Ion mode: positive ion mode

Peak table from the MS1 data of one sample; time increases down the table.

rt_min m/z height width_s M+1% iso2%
0.93 725.192 6.9e1 4 - -
0.93 526.145 3.9e1 4 - -
0.93 324.058 3.5e1 2 - -
0.93 133.057 3.3e1 6 - -
0.93 664.691 2.8e1 3 - -
0.93 351.073 1.9e1 6 - -
0.94 725.182 8.6e1 4 - -
0.94 1032.287 8.1e1 2 - -
0.94 136.063 7.7e1 3 - -
0.94 514.115 7.1e1 3 - -
0.94 643.161 6.7e1 4 - -
0.94 152.054 6.0e1 3 - -
0.94 364.064 6.0e1 2 - -
0.94 696.212 5.8e1 3 78 -
0.94 462.182 4.8e1 4 - -
0.94 1049.300 4.4e1 2 - -
0.94 360.148 3.6e1 4 - -
0.94 475.167 2.7e1 4 - -
0.94 106.047 1.7e1 5 - -
0.95 366.105 7.6e1 2 - -
0.95 613.147 6.8e1 4 33 -
0.95 381.544 6.7e1 3 - -
0.95 673.164 4.5e1 3 - -
0.95 525.652 4.3e1 4 - -
0.95 558.079 4.2e1 3 - -
0.95 305.131 3.7e1 3 - -
0.96 448.162 4.4e1 4 - -
0.96 157.012 2.5e1 7 - -
0.96 797.117 7.5e1 4 - -
0.96 861.113 3.1e1 6 - -
0.97 185.008 7.1e1 2 - -
0.97 499.110 3.8e1 6 - -
0.97 509.025 2.6e1 5 - -
0.98 518.995 3.9e1 5 - -
0.98 1239.180 3.3e1 6 - -
0.98 501.023 2.2e1 7 - -
0.98 184.075 1.8e1 4 - -
1.00 169.011 4.9e1 6 - -
1.00 585.100 4.8e1 3 - -
1.00 174.886 2.4e1 4 - -
1.00 175.116 2.0e1 6 - -
1.01 280.944 7.6e1 3 - -
1.01 244.988 5.8e1 3 - -
1.01 675.960 1.9e1 3 - -
1.01 304.147 1.7e1 7 - -
1.01 455.004 3.3e1 4 - -
1.01 1065.289 2.7e1 4 - -
1.01 278.035 2.5e1 5 - -
1.01 494.010 2.1e1 3 - -
1.01 491.176 1.5e1 5 - -
1.02 859.097 8.2e1 4 - -
1.03 354.096 1.9e1 3 - -
1.05 396.034 5.5e1 9 - -
1.05 874.070 2.5e1 5 - -
1.05 145.050 2.3e1 4 - -
1.07 396.029 4.2e1 7 - -
1.07 275.989 3.2e1 7 - -
1.10 138.053 2.0e1 5 - -
1.10 174.886 1.7e1 4 - -
1.13 277.967 4.7e1 5 - -
1.13 265.010 3.4e1 3 15 -
1.13 322.968 2.0e1 4 - -
1.14 363.001 2.1e1 4 - -
1.14 305.137 1.9e1 5 - -
1.15 367.994 1.6e1 5 - -
1.18 261.033 2.1e1 5 - -
1.18 157.013 3.1e1 5 - -
1.21 264.018 2.6e1 9 - -
1.22 247.045 3.3e1 6 - -
1.23 113.962 2.6e1 5 - -
1.23 362.993 4.0e1 5 - -
1.24 147.074 4.6e1 8 - -
1.25 365.103 4.6e1 5 - -
1.25 275.992 3.6e1 10 - -
1.26 118.086 5.6e1 3 - -
1.28 382.074 7.1e1 5 - -
1.28 383.073 7.0e1 6 - -
1.28 138.059 2.1e1 6 - -
1.29 134.047 1.6e1 3 - -
1.30 514.115 4.8e1 3 - -
1.31 152.054 7.2e1 4 - -
1.31 157.012 3.3e1 4 - -
1.31 141.956 2.4e1 7 - -
1.32 460.196 4.7e1 3 - -
1.32 695.123 4.4e1 3 - -
1.33 136.061 7.8e1 3 - -
1.33 112.049 4.4e1 4 - -
1.33 115.040 3.1e1 8 - -
1.33 143.033 2.7e1 5 - -
1.33 242.553 2.6e1 2 - -
1.34 124.038 4.8e1 3 - -
1.34 115.038 2.3e1 5 - -
1.34 382.082 3.5e1 4 - -
1.34 451.045 2.9e1 3 - -
1.35 143.029 2.2e1 8 - -
1.35 130.965 1.6e1 8 - -
1.36 189.039 3.2e1 15 - -
1.37 438.981 3.9e1 4 - -
1.38 407.992 1.6e1 4 - -
1.38 128.950 1.5e1 5 - -
1.39 393.984 3.0e1 5 - -
1.40 111.005 2.5e1 7 - -
1.40 492.162 1.7e1 2 - -
1.41 148.059 4.8e1 11 - -
1.42 141.960 2.5e1 16 - -
1.43 104.053 4.8e1 5 - -
1.43 433.969 2.5e1 5 - -
1.43 269.965 2.3e1 5 - -
1.47 464.981 1.6e1 4 - -
1.48 143.030 8.7e1 5 - -
1.48 391.968 2.1e1 5 - -
1.48 182.077 2.0e1 5 - -
1.48 601.067 2.0e1 5 - -
1.49 227.014 8.1e1 4 - -
1.49 450.974 7.2e1 5 - -
1.49 125.024 7.0e1 5 - -
1.49 143.033 6.7e1 6 - -
1.49 189.038 2.2e1 3 - -
1.50 141.017 6.4e1 5 - -
1.50 405.974 6.1e1 4 - -
1.50 222.061 5.6e1 4 - -
1.50 452.988 3.2e1 5 - -
1.50 123.006 2.2e1 3 - -
1.51 130.051 4.1e1 5 - -
1.51 187.107 3.2e1 4 - -
1.51 589.053 3.0e1 3 - -
1.51 166.067 2.3e1 3 - -
1.51 157.012 7.8e1 5 - -
1.51 440.976 7.3e1 4 - -
1.51 215.017 4.4e1 5 - -
1.51 406.142 3.5e1 4 - -
1.51 248.027 2.4e1 3 - -
1.51 588.051 1.8e1 9 - -
1.51 392.974 1.6e1 6 - -
1.52 230.987 8.8e1 3 - -
1.52 111.007 8.5e1 5 - -
1.52 409.015 8.0e1 3 - -
1.52 147.027 5.9e1 4 - -
1.52 673.165 4.5e1 4 - -
1.52 175.022 4.4e1 4 - -
1.52 544.124 2.5e1 3 - -
1.53 321.993 1.5e1 4 - -
1.54 451.990 1.7e1 4 - -
1.55 229.150 5.9e1 5 - -
1.56 158.958 2.6e1 2 - -
1.57 381.072 7.5e1 12 - -
1.57 188.087 1.6e1 4 - -
1.59 157.015 2.2e1 5 - -
1.59 337.092 1.9e1 3 - -
1.59 153.038 1.6e1 7 - -
1.62 166.063 2.7e1 3 - -
1.63 128.952 2.4e1 9 - -
1.64 130.048 4.9e1 11 - -
1.66 228.963 3.8e1 6 - -
1.66 170.082 2.7e1 6 - -
1.66 104.106 2.3e1 8 - -
1.67 127.037 2.0e1 9 - -
1.67 158.961 3.8e1 6 - -
1.67 524.197 2.0e1 4 - -
1.69 130.966 2.4e1 8 - -
1.71 182.083 3.5e1 8 - -
1.71 322.078 3.0e1 5 - -
1.73 124.047 2.4e1 9 - -
1.78 141.958 5.3e1 16 - -
1.79 141.955 4.3e1 3 - -
1.79 348.063 4.1e1 4 - -
1.80 158.960 3.9e1 6 - -
1.80 121.065 2.6e1 8 - -
1.80 152.059 1.7e1 6 - -
1.81 185.006 1.7e1 6 - -
1.82 696.061 4.2e1 3 - -
1.82 186.953 1.6e1 4 - -
1.83 644.158 7.6e1 4 - -
1.83 190.072 1.5e1 3 - -
1.85 113.033 7.5e1 5 - -
1.86 148.053 1.8e1 6 - -
1.87 205.031 3.7e1 7 - -
1.87 205.121 2.6e1 4 - -
1.87 219.045 2.1e1 7 - -
1.88 119.050 4.8e1 4 - -
1.88 189.959 3.4e1 6 - -
1.89 379.035 2.4e1 5 - -
1.89 215.981 2.2e1 3 - -
1.89 308.583 1.9e1 5 - -
1.89 304.146 1.6e1 5 - -
1.89 418.128 1.5e1 3 - -
1.89 166.058 8.5e1 5 - -
1.89 538.122 3.8e1 4 - -
1.89 275.558 3.6e1 3 - -
1.90 407.991 8.8e1 5 30 -
1.90 289.971 7.9e1 6 - -
1.90 269.161 7.4e1 5 - -
1.90 241.154 6.2e1 9 - -
1.90 347.050 2.7e1 4 - -
1.90 409.079 2.6e1 3 - -
1.92 189.119 3.6e1 4 - -
1.92 159.028 3.2e1 6 - -
1.92 130.965 2.1e1 9 - -
1.93 170.043 7.0e1 4 - -
1.94 142.048 3.2e1 5 - -
